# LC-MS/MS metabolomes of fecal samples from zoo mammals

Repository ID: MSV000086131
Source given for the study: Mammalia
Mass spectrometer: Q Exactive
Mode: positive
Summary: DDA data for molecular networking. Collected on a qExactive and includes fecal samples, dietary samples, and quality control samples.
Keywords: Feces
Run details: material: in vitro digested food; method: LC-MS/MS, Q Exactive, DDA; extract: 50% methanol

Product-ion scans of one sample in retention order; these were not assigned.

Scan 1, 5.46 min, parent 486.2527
90.938|41
206.215|46
445.226|710
463.236|1000
486.253|170

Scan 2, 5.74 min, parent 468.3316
154.893|103
158.893|110
161.991|102
187.049|83
211.001|115
241.154|317
273.710|99
355.262|1000
407.163|120
409.177|110
427.194|163
447.243|177
450.312|109
465.254|207

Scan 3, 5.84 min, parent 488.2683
80.948|73
447.242|535
448.245|58
465.253|1000
466.258|79
483.263|69
488.269|197

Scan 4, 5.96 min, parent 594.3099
86.536|12
134.713|11
258.931|12
576.301|146
594.310|1000

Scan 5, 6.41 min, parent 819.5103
355.262|59
411.220|46
429.232|648
430.236|52
447.242|1000
448.245|81
465.253|112
470.259|197

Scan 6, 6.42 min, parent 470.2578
80.948|76
411.221|142
429.233|675
430.236|50
447.242|1000
448.248|63
452.248|47
465.255|116
470.260|153

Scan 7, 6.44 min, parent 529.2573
239.292|88
267.911|76
371.152|123
411.183|312
417.193|89
419.179|82
427.178|1000
429.193|403
447.199|155
465.210|130

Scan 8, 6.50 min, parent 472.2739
413.236|85
431.246|358
449.257|1000
450.261|67
467.269|60
472.272|161

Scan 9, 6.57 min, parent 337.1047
79.890|68
80.948|60
95.069|78
186.234|71
204.934|121
209.132|170
214.918|134
227.142|244
232.928|1000
250.939|857
255.941|103
308.344|83
319.242|159
337.105|583

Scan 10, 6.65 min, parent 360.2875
81.070|784
95.086|741
96.089|602
109.101|838
110.105|694
122.105|529
135.117|655
136.120|760
148.120|646
150.136|756
162.136|659
216.183|711
217.186|645
248.173|733
249.175|912
263.191|652
277.207|572
360.288|1000

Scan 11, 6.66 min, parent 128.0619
82.065|72
128.062|1000

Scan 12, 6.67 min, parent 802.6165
215.180|54
339.268|124
355.263|208
356.265|81
357.279|1000
358.281|88

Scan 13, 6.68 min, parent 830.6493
357.278|155
383.088|41
437.263|1000
438.268|453
608.116|41

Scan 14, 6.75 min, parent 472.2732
80.948|204
395.227|49
413.236|223
431.245|502
437.262|48
449.257|1000
450.260|66
467.268|191
472.271|156

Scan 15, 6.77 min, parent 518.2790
413.236|91
431.247|407
437.264|105
449.257|1000
450.261|107
467.268|235
472.274|167

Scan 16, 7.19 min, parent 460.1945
373.133|185
391.145|1000
409.157|254
414.161|244

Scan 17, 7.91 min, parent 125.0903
83.060|344
84.044|62
107.060|65
125.091|1000

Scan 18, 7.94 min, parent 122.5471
56.965|466
79.018|826
82.065|712
88.023|1000

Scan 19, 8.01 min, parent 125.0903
83.060|317
84.044|42
84.064|34
107.061|69
125.091|1000

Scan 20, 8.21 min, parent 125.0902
83.060|342
84.064|37
107.060|55
125.091|1000

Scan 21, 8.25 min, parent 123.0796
82.065|1000
83.060|441

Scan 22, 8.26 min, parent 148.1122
64.927|194
105.954|73
123.964|1000
124.968|67
148.112|284

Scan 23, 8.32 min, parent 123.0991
82.065|1000
83.060|314

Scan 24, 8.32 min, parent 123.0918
82.065|16
123.092|1000

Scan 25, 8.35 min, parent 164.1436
122.097|107
123.092|1000
124.087|172
124.095|46
164.143|956

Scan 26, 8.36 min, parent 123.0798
82.065|1000
83.060|276

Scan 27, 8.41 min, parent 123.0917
82.065|17
123.092|1000

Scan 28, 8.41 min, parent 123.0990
82.065|1000

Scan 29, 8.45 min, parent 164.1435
122.097|59
123.092|1000
124.087|125
124.095|50
164.143|874

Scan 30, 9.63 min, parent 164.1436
123.092|1000
124.095|62
164.144|650
